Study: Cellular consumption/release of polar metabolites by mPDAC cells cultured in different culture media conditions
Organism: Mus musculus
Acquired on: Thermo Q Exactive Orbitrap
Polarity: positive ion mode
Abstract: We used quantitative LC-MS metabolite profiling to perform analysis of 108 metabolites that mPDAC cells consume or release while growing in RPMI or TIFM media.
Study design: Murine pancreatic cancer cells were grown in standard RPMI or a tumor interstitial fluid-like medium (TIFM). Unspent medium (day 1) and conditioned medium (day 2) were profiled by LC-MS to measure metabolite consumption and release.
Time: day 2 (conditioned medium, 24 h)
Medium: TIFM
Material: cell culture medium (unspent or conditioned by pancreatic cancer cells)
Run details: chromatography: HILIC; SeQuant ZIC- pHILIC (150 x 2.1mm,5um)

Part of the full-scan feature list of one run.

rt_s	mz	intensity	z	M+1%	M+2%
166	112.087	6.6e4	-	-	-
166	136.043	5.5e4	-	-	-
166	107.081	5.2e4	-	-	-
166	391.962	4.6e4	-	-	-
166	270.316	4.4e4	-	-	-
166	171.121	4.3e4	-	-	-
167	86.060	1.9e5	-	-	-
167	90.092	9.9e4	-	-	-
167	314.181	7.4e4	-	-	-
167	133.076	7.3e4	-	-	-
167	239.080	5.9e4	-	-	-
167	176.092	5.3e4	-	-	-
167	184.109	5.1e4	-	-	-
167	186.088	4.6e4	-	-	-
167	366.374	4.1e4	-	-	-
168	180.125	1.1e5	-	-	-
168	148.061	9.8e4	-	-	-
168	221.101	6.6e4	-	-	-
168	208.119	5.0e4	-	-	-
168	840.696	4.7e4	-	-	-
170	214.254	9.2e4	-	-	-
170	104.067	6.5e4	-	-	-
170	213.074	6.4e4	-	-	-
170	147.081	6.1e4	-	-	-
170	117.066	4.5e4	-	-	-
170	373.296	4.0e4	-	-	-
171	308.131	5.4e5	-	-	-
171	154.045	8.8e4	-	-	-
171	156.077	8.2e4	-	-	-
172	145.098	1.2e5	-	-	-
172	143.155	9.9e4	-	-	-
172	413.109	9.4e4	-	-	-
172	212.087	5.4e4	-	-	-
172	146.082	5.3e4	-	-	-
172	638.030	5.2e4	-	-	-
172	173.118	4.9e4	-	-	-
172	166.087	4.7e4	-	-	-
172	208.134	4.6e4	-	-	-
173	141.079	4.4e5	-	-	-
173	311.130	3.1e5	-	-	-
173	148.118	9.7e4	-	-	-
174	310.132	1.5e5	1	31	-
174	294.207	1.0e5	-	-	-
174	413.267	4.1e4	-	-	-
174	136.097	4.0e4	-	-	-
176	146.111	7.9e4	-	-	-
176	152.071	6.8e4	-	-	-
176	103.087	4.8e4	-	-	-
176	165.106	4.1e4	-	-	-
177	187.061	4.1e4	-	-	-
179	208.155	1.9e5	-	-	-
179	220.150	5.8e4	-	-	-
180	176.038	9.8e4	-	-	-
180	281.150	8.8e4	-	-	-
182	196.071	1.2e5	-	-	-
182	322.911	8.6e4	-	-	-
182	212.088	4.6e4	-	-	-
182	522.873	4.3e4	-	-	-
183	149.102	2.3e5	-	-	-
184	175.109	1.3e5	-	-	-
184	192.139	3.9e4	-	-	-
185	270.156	4.4e4	-	-	-
187	472.442	8.3e4	-	-	-
187	355.286	4.4e4	-	-	-
188	438.437	1.8e5	-	-	-
188	686.574	1.3e5	1	39	-
188	123.051	1.0e5	-	-	-
188	742.638	6.8e4	-	-	-
188	84.064	6.6e4	-	-	-
188	115.123	4.3e4	-	-	-
188	387.181	4.1e4	-	-	-
188	656.340	3.9e4	-	-	-
188	546.429	3.9e4	-	-	-
189	663.455	4.3e4	-	-	-
189	638.039	4.2e4	-	-	-
189	637.306	4.1e4	-	-	-
190	123.051	1.5e5	-	-	-
190	82.048	6.4e4	-	-	-
190	213.160	6.3e4	-	-	-
191	520.510	1.5e5	-	-	-
191	360.181	4.7e4	-	-	-
193	129.080	7.2e4	-	-	-
194	705.583	4.2e4	-	-	-
194	318.301	3.9e4	-	-	-
195	521.514	5.6e4	-	-	-
196	452.396	5.2e4	-	-	-
196	232.191	3.9e4	-	-	-
197	458.236	4.5e4	-	-	-
197	602.588	4.0e4	-	-	-
199	220.134	7.1e4	-	-	-
199	408.369	7.0e4	-	-	-
200	423.986	5.1e4	-	-	-
200	439.383	4.6e4	-	-	-
200	137.046	4.2e4	-	-	-
201	186.088	8.6e4	-	-	-
201	630.619	6.9e4	1	35	-
201	842.712	6.7e4	-	-	-
201	272.151	4.4e4	-	-	-
202	700.628	2.2e5	-	-	-
202	161.097	7.4e4	-	-	-
203	215.128	6.9e4	-	-	-
203	186.149	4.4e4	-	-	-
203	292.015	4.2e4	-	-	-
203	431.394	3.8e4	-	-	-
205	313.177	2.1e5	-	-	-
205	144.102	1.3e5	-	-	-
205	246.243	7.9e4	-	-	-
205	326.197	5.8e4	-	-	-
205	164.137	4.8e4	-	-	-
205	246.207	4.7e4	-	-	-
205	540.537	4.1e4	-	-	-
205	133.064	4.1e4	-	-	-
205	206.176	4.0e4	-	-	-
206	263.149	7.2e4	-	-	-
206	171.138	6.8e4	-	-	-
206	368.426	5.5e4	-	-	-
206	168.069	5.4e4	-	-	-
206	149.060	5.3e4	-	-	-
206	238.200	4.9e4	-	-	-
206	614.485	4.4e4	-	-	-
206	137.108	4.4e4	-	-	-
207	90.055	2.8e5	-	-	-
207	262.145	1.7e5	-	-	-
207	245.139	1.4e5	-	-	-
207	290.270	8.9e4	-	-	-
207	191.165	7.0e4	-	-	-
207	570.459	6.9e4	-	-	-
207	354.286	5.9e4	-	-	-
207	285.131	5.4e4	-	-	-
207	116.071	4.0e4	-	-	-
207	135.104	3.8e4	-	-	-
208	92.062	2.5e5	-	-	-
208	277.200	1.7e5	-	-	-
208	304.372	1.6e5	-	-	-
208	238.181	1.1e5	-	-	-
208	250.989	9.2e4	-	-	-
208	210.088	8.5e4	-	-	-
208	278.249	5.1e4	-	-	-
210	163.133	7.3e5	-	-	-
210	180.125	4.7e5	-	-	-
210	109.124	2.7e5	-	-	-
210	252.145	2.6e5	-	-	-
210	104.107	2.5e5	-	-	-
210	216.160	2.0e5	-	-	-
210	280.176	1.5e5	-	-	-
211	208.155	9.8e5	-	-	-
211	169.134	8.7e5	-	-	-
211	310.132	6.8e5	-	-	-
211	127.087	5.4e5	-	-	-
211	266.160	4.5e5	-	-	-
211	91.113	4.4e5	-	-	-
211	638.031	4.2e5	-	-	-
211	210.134	3.8e5	-	-	-
211	180.160	3.7e5	-	-	-
211	306.182	3.6e5	-	-	-
211	193.134	2.6e5	-	-	-
211	201.113	2.6e5	-	-	-
211	335.035	2.1e5	-	-	-
211	247.167	2.1e5	-	-	-
211	165.106	2.0e5	-	-	-
211	132.102	1.9e5	-	-	-
211	246.171	1.5e5	-	-	-
211	162.562	1.5e5	-	-	-
211	383.218	1.4e5	-	-	-
211	440.386	1.4e5	-	-	-
212	311.130	9.6e5	-	-	-
212	130.159	9.4e5	-	-	-
212	79.042	9.2e5	-	-	-
212	80.050	7.2e5	-	-	-
212	304.301	6.9e5	1	31	-
212	361.188	6.8e5	-	-	-
212	159.504	6.6e5	-	-	-
212	102.093	5.2e5	-	-	-
212	119.061	5.0e5	-	-	-
212	132.077	4.6e5	-	-	-
212	162.114	4.5e5	-	-	-
212	99.056	4.5e5	-	-	-
212	283.123	4.2e5	-	-	-
212	314.181	4.2e5	-	-	-
212	119.090	3.6e5	-	-	-
212	187.097	3.5e5	-	-	-
212	460.391	3.5e5	-	-	-
212	127.069	3.2e5	-	-	-
212	553.823	3.2e5	-	-	-
212	84.059	3.2e5	-	-	-
212	220.150	3.2e5	-	-	-
212	117.447	3.1e5	-	-	-
212	753.791	3.1e5	-	-	-
212	284.332	3.1e5	-	-	-
212	159.562	3.0e5	-	-	-
212	249.134	3.0e5	-	-	-
212	424.002	2.9e5	-	-	-
212	138.095	2.8e5	-	-	-
212	205.905	2.8e5	-	-	-
212	159.445	2.7e5	-	-	-
212	350.418	2.7e5	-	-	-
212	271.362	2.7e5	-	-	-
212	276.181	2.6e5	-	-	-
212	523.459	2.6e5	-	-	-
212	250.889	2.5e5	-	-	-
212	413.108	2.5e5	-	-	-
212	264.964	2.4e5	-	-	-
212	231.124	2.3e5	-	-	-
212	144.157	2.3e5	-	-	-
212	133.074	2.3e5	-	-	-
212	187.145	2.3e5	-	-	-
212	294.446	2.2e5	-	-	-
212	216.329	2.2e5	-	-	-
212	89.071	2.2e5	-	-	-
212	173.117	2.2e5	-	-	-
212	74.219	2.1e5	-	-	-
212	197.556	2.1e5	-	-	-
212	638.333	2.1e5	-	-	-
212	271.377	2.1e5	-	-	-
212	437.022	2.1e5	-	-	-
212	184.731	2.0e5	-	-	-
212	235.119	2.0e5	-	-	-
212	232.650	2.0e5	-	-	-
212	149.337	2.0e5	-	-	-
212	92.482	2.0e5	-	-	-
212	312.402	2.0e5	-	-	-
212	136.106	2.0e5	-	-	-
212	211.763	2.0e5	-	-	-
212	165.626	2.0e5	-	-	-
212	107.608	1.9e5	-	-	-
212	192.273	1.8e5	-	-	-
212	97.534	1.8e5	-	-	-
212	647.460	1.8e5	-	-	-
212	541.362	1.8e5	-	-	-
212	94.786	1.8e5	-	-	-
212	301.950	1.8e5	-	-	-
212	99.431	1.7e5	-	-	-
212	245.195	1.7e5	-	-	-
212	117.452	1.7e5	-	-	-
212	152.945	1.6e5	-	-	-
212	586.865	1.6e5	-	-	-
212	100.076	1.6e5	-	-	-
212	96.145	1.6e5	-	-	-
212	80.151	1.5e5	-	-	-
212	127.050	1.5e5	-	-	-
212	98.804	1.5e5	-	-	-
212	74.852	1.5e5	-	-	-
212	87.603	1.4e5	-	-	-
212	81.562	1.3e5	-	-	-
213	176.038	8.3e5	-	-	-
213	204.124	5.9e5	-	-	-
213	85.066	3.4e5	-	-	-
213	152.071	3.1e5	-	-	-
213	92.089	3.1e5	-	-	-
213	402.359	3.0e5	-	-	-
213	159.501	2.8e5	-	-	-
213	260.186	2.6e5	-	-	-
213	200.165	2.5e5	-	-	-
213	350.412	2.3e5	-	-	-
213	384.584	2.2e5	-	-	-
213	293.158	2.0e5	-	-	-
213	191.092	2.0e5	-	-	-
213	128.710	1.9e5	-	-	-
213	115.618	1.9e5	-	-	-
213	360.174	1.8e5	-	-	-
213	85.206	1.8e5	-	-	-
213	168.776	1.7e5	-	-	-
213	224.278	1.6e5	-	-	-
213	287.222	1.6e5	-	-	-
213	89.217	1.5e5	-	-	-
213	119.072	1.5e5	-	-	-
213	221.042	1.5e5	-	-	-
213	228.124	1.4e5	-	-	-
213	108.151	1.4e5	-	-	-
213	174.055	1.4e5	-	-	-
213	155.739	1.4e5	-	-	-
213	96.045	1.4e5	-	-	-
213	90.042	1.3e5	-	-	-
213	119.329	1.3e5	-	-	-
213	667.676	1.2e5	-	-	-
214	167.093	8.2e5	-	-	-
214	170.093	5.2e5	-	-	-
214	161.093	4.3e5	-	-	-
214	120.102	3.7e5	-	-	-
214	174.117	3.2e5	-	-	-
214	246.156	3.1e5	-	-	-
214	523.468	2.8e5	-	-	-
214	103.956	2.3e5	-	-	-
214	173.102	2.1e5	-	-	-
214	154.123	2.1e5	-	-	-
214	234.134	1.8e5	-	-	-
214	109.809	1.5e5	-	-	-
214	225.124	1.5e5	-	-	-
214	159.113	1.4e5	-	-	-
214	174.113	1.3e5	-	-	-
215	176.113	3.1e5	-	-	-
215	166.109	2.5e5	-	-	-
215	384.323	2.0e5	-	-	-
217	195.067	1.9e5	-	-	-
217	654.333	1.3e5	-	-	-
217	105.954	1.2e5	-	-	-
218	233.915	4.4e5	-	-	-
219	235.914	3.3e5	-	-	-
219	209.122	1.2e5	-	-	-
219	250.989	9.7e4	-	-	-
219	356.373	9.1e4	-	-	-
219	145.980	7.2e4	-	-	-
219	376.343	6.4e4	-	-	-
219	228.269	5.4e4	-	-	-
220	157.098	3.1e5	-	-	-
220	103.956	2.5e5	-	-	-
220	247.108	2.3e5	1	25	-
220	144.066	1.3e5	-	-	-
220	185.093	1.1e5	-	-	-
220	136.062	1.0e5	-	-	-
220	237.912	1.0e5	-	-	-
220	393.287	8.1e4	-	-	-
220	200.076	7.5e4	-	-	-
221	160.097	3.7e5	-	-	-
221	148.097	2.0e5	-	-	-
221	142.087	9.1e4	-	-	-
221	174.105	9.1e4	-	-	-
221	294.207	4.3e4	-	-	-
221	237.124	4.3e4	-	-	-
223	281.150	9.3e5	1	17	-
223	452.396	6.8e4	-	-	-
223	216.124	4.0e4	-	-	-
224	242.159	6.2e4	-	-	-
224	520.510	5.5e4	-	-	-
225	170.118	1.7e5	-	-	-
225	239.150	5.3e4	-	-	-
226	188.129	3.1e5	-	-	-
226	205.065	2.5e5	-	-	-
226	146.102	1.8e5	-	-	-
226	184.097	1.0e5	-	-	-
226	299.082	8.6e4	-	-	-
226	171.121	4.3e4	-	-	-
227	270.156	6.2e5	1	10	-
227	147.077	7.1e4	-	-	-
227	190.119	5.7e4	-	-	-
227	202.108	4.8e4	-	-	-
227	141.066	3.8e4	-	-	-
229	148.043	4.9e5	-	-	-
229	253.129	2.8e5	-	-	-
229	151.053	9.6e4	-	-	-
229	147.095	5.3e4	-	-	-
229	275.111	4.3e4	-	-	-
230	155.091	4.3e4	-	-	-
231	252.110	1.5e5	-	-	-
231	190.958	4.6e4	-	-	-
232	200.092	1.3e5	-	-	-
232	390.322	5.4e4	-	-	-
232	424.024	4.0e4	-	-	-
234	282.192	4.0e5	1	13	-
234	224.134	4.3e4	-	-	-
235	176.038	9.7e5	1	6	4
235	207.107	1.4e5	-	-	-
235	180.124	1.2e5	-	-	-
235	190.072	6.7e4	-	-	-
235	129.139	4.8e4	-	-	-
236	134.082	2.4e5	-	-	-
236	187.112	8.0e4	-	-	-
236	108.069	5.7e4	-	-	-
236	185.071	4.1e4	-	-	-
237	159.087	7.8e4	-	-	-
237	380.088	5.0e4	-	-	-
237	226.076	4.0e4	-	-	-
237	224.092	3.9e4	-	-	-
238	133.107	9.8e4	-	-	-
238	325.228	4.9e4	-	-	-
238	128.073	4.1e4	-	-	-
241	244.168	9.6e4	-	-	-
241	147.086	6.4e4	-	-	-
243	247.075	1.1e5	-	-	-
243	194.104	9.0e4	-	-	-
243	215.049	8.1e4	-	-	-
243	134.061	4.8e4	-	-	-
243	286.104	4.0e4	-	-	-
244	245.069	1.1e5	-	-	-
244	233.093	5.6e4	-	-	-
244	423.989	4.3e4	-	-	-
246	152.071	2.5e5	-	-	-
246	290.117	2.5e5	-	-	-
248	74.097	8.6e5	-	-	-
248	137.046	1.5e5	-	-	-
249	121.040	1.2e5	-	-	-
249	156.077	1.2e5	-	-	-
249	128.082	7.4e4	-	-	-
249	283.104	7.0e4	-	-	-
249	221.142	6.3e4	-	-	-
251	139.051	9.7e5	1	7	-
251	163.090	7.9e4	-	-	-
251	192.135	7.4e4	-	-	-
251	195.077	5.3e4	-	-	-
251	236.059	5.1e4	-	-	-
252	118.123	6.0e4	-	-	-
252	280.119	5.5e4	-	-	-
252	318.196	4.3e4	-	-	-
253	258.147	4.9e4	-	-	-
253	395.278	4.0e4	-	-	-
254	168.066	7.7e4	-	-	-
255	298.129	3.1e5	1	17	-
255	119.072	1.5e5	-	-	-
255	176.093	9.6e4	-	-	-
255	240.192	8.0e4	-	-	-
